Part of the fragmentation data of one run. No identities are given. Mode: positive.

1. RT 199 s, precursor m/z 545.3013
m/z                   relative abundance %
86.0971               16
87.0932               18
136.0794              19
173.1274              58
174.1304              17
201.1240              60
229.1532              100
233.1234              16
245.1253              22
286.1779              51
300.1926              23
383.2328              36
384.2327              21
530.3043              15

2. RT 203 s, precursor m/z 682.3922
m/z                   relative abundance %
84.0826               13
110.0702              25
120.0804              18
169.1351              15
197.1275              15
263.1383              27
274.1078              15
333.0626              13
360.1942              100
361.1904              44
391.1787              13
395.2627              12
453.2505              30
459.2735              13

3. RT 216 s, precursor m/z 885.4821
m/z                   relative abundance %
173.1258              33
226.1243              23
227.0996              22
340.1585              31
341.1586              19
342.1838              24
344.1805              100
453.2411              18
627.2610              19
653.3544              22
671.8776              18
816.7714              71
817.1081              56
817.4285              32

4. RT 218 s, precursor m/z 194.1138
m/z                   relative abundance %
79.0590               11
98.9542               5
106.0177              7
107.0520              44
108.0524              7
109.0735              6
126.1148              6
135.0446              100
140.9434              6
141.9585              7
143.9492              5
150.9170              6
154.0752              5
181.0410              5

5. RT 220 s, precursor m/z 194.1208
m/z                   relative abundance %
103.9894              7
107.0499              62
108.0521              16
117.0685              8
125.0978              9
135.0428              100
136.0427              7
137.0414              7
137.0719              9
140.0017              6
146.0265              10
150.8965              7
176.1535              7
181.0744              9

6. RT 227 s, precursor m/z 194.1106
m/z                   relative abundance %
79.0550               6
84.9615               9
105.9528              11
107.0501              100
108.0518              21
118.9245              7
130.0429              7
132.0381              8
134.9791              7
135.0449              94
136.0469              16
141.0478              6
160.0523              8
192.1237              6

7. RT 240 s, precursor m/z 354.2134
m/z                   relative abundance %
110.0710              8
116.9198              8
150.8455              9
164.0093              14
217.1566              15
220.9328              15
223.1475              12
233.1887              100
234.1915              20
263.9685              8
267.0799              10
269.2239              7
310.8733              8
324.0623              8

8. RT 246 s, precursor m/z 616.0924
m/z                   relative abundance %
83.0591               49
122.1105              65
171.0798              53
184.9035              67
327.9651              54
369.1681              58
390.8259              73
413.9652              100
480.7943              68
493.1371              61
504.8405              56
506.2763              55
537.9397              59
539.9933              62

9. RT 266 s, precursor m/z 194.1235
m/z                   relative abundance %
83.9556               6
98.0583               5
105.0422              6
107.0494              57
108.0554              10
109.0723              5
114.9188              5
123.0902              5
135.0448              100
136.0482              7
150.0793              7
151.0406              5
154.9582              4
175.1441              5

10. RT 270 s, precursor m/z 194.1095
m/z                   relative abundance %
79.0551               6
84.9608               6
104.0056              7
107.0483              100
113.9870              8
131.0490              5
135.0443              73
136.0457              12
151.0878              6
152.9468              6
164.1386              5
179.0808              6
188.9199              4

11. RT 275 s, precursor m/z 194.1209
m/z                   relative abundance %
79.0562               6
91.0533               4
96.9933               4
107.0492              51
108.0485              4
113.9621              5
114.9168              3
118.9438              4
134.0238              4
135.0442              100
137.0606              5
140.0013              4
175.0392              5
191.9017              5

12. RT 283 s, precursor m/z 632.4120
m/z                   relative abundance %
337.2534              5
355.2633              100
356.2665              25
357.2647              3
373.2740              23
374.2777              8
431.2746              16
437.2703              3
447.2418              18
448.2410              7
465.2531              24
466.2573              6
483.2620              5
484.2731              3

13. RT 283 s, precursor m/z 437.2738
m/z                   relative abundance %
96.0898               8
133.1071              12
183.1185              8
337.2540              10
355.2674              100
356.2665              36
357.2704              12
388.1790              8
407.1659              14
409.1822              44
410.1918              17
424.1786              9
427.1963              25
434.2811              57

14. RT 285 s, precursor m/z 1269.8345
m/z                   relative abundance %
453.2591              14
454.2593              3
855.5342              2
856.5314              4
857.5319              3
861.5468              100
862.5495              54
863.5552              14
864.5554              3
879.5580              4

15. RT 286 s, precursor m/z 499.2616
m/z                   relative abundance %
435.2451              5
436.2414              2
453.2603              100
454.2610              29
454.9011              3
455.2676              4
469.2500              2
471.2702              15
472.2684              5

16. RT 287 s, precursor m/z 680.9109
m/z                   relative abundance %
119.0860              6
355.2634              100
356.2656              22
373.2757              41
374.2742              8
428.2709              8
437.2771              9
456.2464              6
465.2588              16
466.2484              6
623.9004              6
632.4218              13
642.3750              6
651.3836              11

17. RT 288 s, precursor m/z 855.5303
m/z                   relative abundance %
261.1595              7
356.2699              7
367.2327              6
380.2358              6
447.2417              39
448.2470              12
453.2561              22
465.2503              43
466.2584              14
483.2629              19
513.2170              6
601.3627              5
745.9634              6
855.5347              100

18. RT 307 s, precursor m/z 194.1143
m/z                   relative abundance %
84.9613               7
94.0660               6
105.0469              9
107.0489              52
108.0544              7
108.9066              7
133.0380              6
134.9410              7
135.0449              100
135.1080              6
136.0498              5
142.9987              7
166.0942              7
194.1156              35

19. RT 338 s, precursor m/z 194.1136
m/z                   relative abundance %
92.9039               6
98.0601               7
107.0493              48
121.0411              8
122.0833              4
132.0612              6
135.0445              100
136.0474              16
136.1016              7
192.1133              7
194.1171              5

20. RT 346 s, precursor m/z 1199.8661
m/z                   relative abundance %
415.2819              100
416.2856              25
417.2882              4
433.2929              16
434.2968              4
807.5748              22
808.5785              11
809.5828              3

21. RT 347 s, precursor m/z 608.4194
m/z                   relative abundance %
135.1173              3
175.1466              3
321.2567              3
339.2658              3
357.2784              100
358.2820              26
359.2825              5
403.2714              3
431.2477              15
432.2526              7
449.2575              23
450.2583              4
467.2690              10
468.2674              3

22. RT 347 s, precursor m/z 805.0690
m/z                   relative abundance %
357.2792              4
415.2819              100
416.2849              22
417.2875              3
433.2925              16
434.2954              3
608.4187              3
608.9223              2

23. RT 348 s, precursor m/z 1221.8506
m/z                   relative abundance %
437.2647              62
438.2675              15
439.2698              3
455.2762              3
823.5449              6
824.5451              14
825.5463              13
826.5511              4
827.5295              2
828.5427              3
829.5566              100
830.5598              63
831.5599              14
832.5546              3

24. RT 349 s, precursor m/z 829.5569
m/z                   relative abundance %
357.2746              3
358.2808              2
415.2828              9
437.1927              38
437.2639              100
438.1982              10
438.2675              26
439.2646              3
467.2690              2
757.5276              4
758.5427              3
825.5448              3
829.5545              7

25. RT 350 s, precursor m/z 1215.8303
m/z                   relative abundance %
437.2628              19
438.2645              2
823.5390              100
824.5433              56
825.5466              18
826.5438              3
829.5561              26
830.5604              7

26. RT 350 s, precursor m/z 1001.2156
m/z                   relative abundance %
357.2798              20
358.2773              3
403.7699              3
590.4127              4
599.4197              5
608.4193              92
608.9229              100
609.4211              43
609.9202              12
610.4228              7
610.9187              3
805.5218              3
823.5464              7
824.5461              5

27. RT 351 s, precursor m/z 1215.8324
m/z                   relative abundance %
431.2596              3
437.2636              23
438.2643              3
449.2613              2
627.3896              2
823.5397              100
824.5442              53
825.5449              18
826.5460              4
829.5585              33
830.5646              6

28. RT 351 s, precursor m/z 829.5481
m/z                   relative abundance %
415.2818              11
433.2902              3
437.1918              27
437.2630              100
438.1989              11
438.2646              26
439.1993              3
439.2663              4
635.4054              2
757.5197              3
758.5244              4
826.5522              3
827.5413              2
829.5566              27

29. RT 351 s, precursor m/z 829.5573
m/z                   relative abundance %
357.2735              2
415.2841              10
416.2846              2
437.1934              26
437.2643              100
438.1978              8
438.2677              24
439.2007              2
439.2643              6
759.5220              2
829.5501              8

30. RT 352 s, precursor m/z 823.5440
m/z                   relative abundance %
415.2810              17
416.2951              5
431.2587              32
433.2229              4
433.2651              5
434.2458              7
437.1948              5
437.2652              21
449.2583              14
627.3942              17
627.8937              18
627.9393              5
628.4018              6
823.5366              100

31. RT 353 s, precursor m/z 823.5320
m/z                   relative abundance %
357.2865              6
413.2401              7
431.2521              19
432.2639              10
437.2004              11
437.2653              47
449.2544              28
450.2558              12
467.2694              25
468.2673              13
552.2712              5
627.3968              14
627.8928              14
823.5381              100

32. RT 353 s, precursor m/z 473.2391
m/z                   relative abundance %
80.9488               54
95.0847               20
140.0668              17
395.2258              18
404.2314              21
414.2469              20
415.2827              100
416.2802              17
427.2224              15
431.2458              20
437.2590              43
438.2644              15
449.2598              90
467.2691              14

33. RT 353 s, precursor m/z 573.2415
m/z                   relative abundance %
135.0560              10
281.1002              9
283.0860              8
309.1360              11
370.7116              9
416.2934              8
424.2540              10
431.2486              7
432.2504              9
437.2630              100
438.2720              19
505.2592              19
507.2178              8
513.2695              8

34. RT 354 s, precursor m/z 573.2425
m/z                   relative abundance %
107.0848              8
136.0757              10
233.0852              9
258.9878              6
298.9007              6
332.8633              6
437.2637              100
438.2708              43
449.2528              9
455.2727              14
467.2536              7
490.0079              6
506.2467              9
529.2008              6

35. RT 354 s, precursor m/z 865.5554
m/z                   relative abundance %
216.9207              10
415.2817              12
437.2588              39
473.2358              100
474.2376              21
475.2367              37
476.2393              18
505.2523              15
641.8749              9
667.2118              10
731.8768              15
746.3170              10
824.5350              13
829.5450              12

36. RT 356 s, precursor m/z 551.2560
m/z                   relative abundance %
214.9158              5
215.1789              5
236.9364              5
265.0241              6
401.9102              7
413.2299              5
415.2775              12
417.2957              5
437.2635              100
437.3803              5
438.2637              25
439.2691              8
455.2713              6
505.2505              15

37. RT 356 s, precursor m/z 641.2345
m/z                   relative abundance %
175.9607              11
227.0999              12
247.9662              10
251.1658              9
304.9121              18
311.0042              9
434.8513              9
437.2652              100
438.2627              11
506.2506              11
529.0547              10
553.2285              18
573.2374              26
582.2728              9

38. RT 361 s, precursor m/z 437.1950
m/z                   relative abundance %
101.0715              14
126.0485              10
177.0329              12
186.9152              12
212.1600              12
213.0855              10
232.9085              10
246.9227              16
260.7437              13
271.0116              10
350.9364              9
357.2859              12
391.2589              11
437.1947              100

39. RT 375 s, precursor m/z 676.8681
m/z                   relative abundance %
128.9559              11
200.9517              100
201.9533              10
218.9695              10
226.9504              18
278.9052              10
278.9480              9
310.1691              12
338.2713              10
338.9269              10
352.0972              11
400.8196              9
408.8760              10
541.2142              10

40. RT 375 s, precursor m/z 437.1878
m/z                   relative abundance %
90.9738               5
95.0838               6
101.0604              7
140.9567              10
158.9758              6
161.1340              6
168.9313              8
202.9000              8
283.2635              7
303.1196              6
381.2874              5
386.3126              8
390.1379              6
437.1927              100

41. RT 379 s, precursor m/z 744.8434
m/z                   relative abundance %
158.9638              13
174.9574              10
189.0532              12
200.9533              100
292.9619              8
336.9247              35
344.9535              10
407.1761              12
411.7920              9
423.1553              8
437.1725              11
499.1992              10
538.9100              9
666.8579              8

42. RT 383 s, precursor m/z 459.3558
m/z                   relative abundance %
128.9554              10
184.8907              17
185.8927              10
191.1288              10
200.9564              11
213.1666              6
252.8826              11
254.1676              10
273.1558              14
279.1319              16
401.2503              10
412.3052              9
457.1624              10
459.3525              100

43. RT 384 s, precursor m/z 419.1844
m/z                   relative abundance %
90.9799               13
128.9516              16
146.9813              23
155.0887              11
158.9624              27
170.9753              8
174.0976              13
216.8179              10
259.0124              13
283.1966              9
286.1094              8
321.1458              20
361.1717              10
419.1806              100

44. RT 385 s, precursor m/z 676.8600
m/z                   relative abundance %
90.9740               20
111.1177              8
128.9535              16
200.9520              100
201.9474              7
226.9573              6
233.0907              7
268.9605              6
334.9102              8
336.9253              28
343.2267              7
458.8697              7
639.8605              8
673.4777              7

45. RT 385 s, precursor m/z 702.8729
m/z                   relative abundance %
135.0043              8
158.9646              27
185.0730              9
210.9557              10
226.9520              100
291.8981              7
328.9015              10
337.2098              8
360.3200              7
362.8480              12
365.1503              21
434.9563              8
504.6505              8
618.9866              9

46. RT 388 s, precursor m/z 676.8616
m/z                   relative abundance %
98.0693               5
121.0985              6
134.9998              6
200.9238              5
200.9523              100
202.9542              7
227.9649              8
290.8512              5
303.3121              5
336.9279              20
337.1918              6
337.9319              12
338.2423              8
338.3415              14

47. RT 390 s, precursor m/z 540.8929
m/z                   relative abundance %
90.9761               13
200.9537              100
202.9557              13
207.1060              8
226.9521              12
256.2658              9
266.9832              8
284.2589              8
294.8651              8
320.8674              11
341.2047              11
377.0931              8
408.0221              9
451.3929              8

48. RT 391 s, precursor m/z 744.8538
m/z                   relative abundance %
158.9644              14
174.9336              10
200.9519              100
201.9573              10
226.9517              27
229.0547              15
264.9227              10
328.8589              11
336.9271              43
337.9302              17
383.1823              10
399.1729              10
514.8764              11
672.9594              10

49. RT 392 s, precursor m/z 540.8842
m/z                   relative abundance %
90.9749               8
128.9496              7
162.0292              6
195.0998              5
200.9520              100
203.0760              5
256.2633              18
269.0756              5
283.2663              5
311.2990              16
393.2710              8
411.1399              5
433.2805              6
503.1503              6

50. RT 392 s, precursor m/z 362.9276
m/z                   relative abundance %
83.0591               8
90.9769               100
142.0577              11
158.9581              11
158.9704              14
182.8985              10
206.9602              9
224.8749              8
226.9504              24
228.8743              7
265.1430              10
289.1367              7
360.2350              7
361.2691              7

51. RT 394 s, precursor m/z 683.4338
m/z                   relative abundance %
158.9612              7
201.9570              6
214.9889              7
266.1728              7
306.8254              7
320.1303              7
343.0546              8
345.2358              9
347.0974              7
352.9171              13
388.8424              6
390.2148              9
647.3809              6
683.4357              100

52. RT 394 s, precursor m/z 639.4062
m/z                   relative abundance %
92.9842               8
200.9520              15
215.0949              8
226.1746              6
226.9518              7
242.9409              7
264.9240              6
294.9364              8
328.1294              7
336.9287              13
364.8526              6
437.1916              8
636.4476              13
639.4070              100

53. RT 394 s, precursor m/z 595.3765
m/z                   relative abundance %
90.9788               11
140.0681              10
184.8865              12
185.8875              8
200.9508              15
250.1896              13
273.1608              12
284.2760              11
311.2941              15
347.7783              8
478.1902              10
515.1494              8
592.3933              12
595.3818              100

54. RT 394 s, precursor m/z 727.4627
m/z                   relative abundance %
158.9637              22
226.9566              19
248.8830              13
252.8744              11
312.3423              19
320.8671              27
322.8945              15
456.8424              11
488.9055              11
546.7331              11
650.8748              11
685.4279              11
686.4435              15
727.4584              100

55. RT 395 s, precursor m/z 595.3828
m/z                   relative abundance %
120.9868              8
184.8899              21
186.8906              7
200.9552              20
213.0574              7
252.8729              21
312.3242              8
320.8622              9
326.9082              11
409.1235              7
483.3214              9
508.9545              9
525.0574              7
595.3801              100

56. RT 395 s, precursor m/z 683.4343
m/z                   relative abundance %
128.9530              9
144.0152              10
216.9334              17
226.9499              12
252.8846              10
284.0353              10
340.1718              13
345.2368              11
429.2125              11
438.2051              15
440.7870              12
477.1059              9
483.2555              9
683.4315              100

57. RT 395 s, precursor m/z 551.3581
m/z                   relative abundance %
130.9699              10
184.8885              7
199.0966              12
200.1057              8
244.1314              11
423.2136              10
435.1809              16
481.2750              11
485.0666              9
495.0214              10
507.0658              8
536.4843              8
548.4936              10
551.3542              100

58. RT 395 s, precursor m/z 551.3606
m/z                   relative abundance %
114.1436              9
128.9538              22
158.9630              9
170.1428              13
194.0785              13
227.9387              13
237.1087              9
277.1723              9
306.1641              8
345.2466              10
357.1461              8
437.2634              15
439.2476              10
551.3535              100

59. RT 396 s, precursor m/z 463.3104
m/z                   relative abundance %
156.0725              58
158.9635              100
181.0900              77
199.0920              65
200.9529              58
207.0293              63
215.1414              56
225.0069              73
227.0153              62
274.0744              75
391.2723              79
395.1541              62
460.3127              75
461.2867              58

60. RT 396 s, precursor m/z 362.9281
m/z                   relative abundance %
83.0519               12
90.9774               100
184.8881              14
227.8761              8
301.1566              8
316.1624              11
346.1978              5
361.1468              18
361.1872              7

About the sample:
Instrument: maXis
Study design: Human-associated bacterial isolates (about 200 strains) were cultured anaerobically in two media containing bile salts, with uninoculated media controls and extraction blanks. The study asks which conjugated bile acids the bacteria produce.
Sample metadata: time: 72 h anaerobic incubation; medium: reinforced clostridial medium with bile salts; strain: Propionibacterium acnes HL063PA1; run type: medium control; extract: methanol; method: polar C18 reverse phase, positive ESI, maXis Q-ToF
Data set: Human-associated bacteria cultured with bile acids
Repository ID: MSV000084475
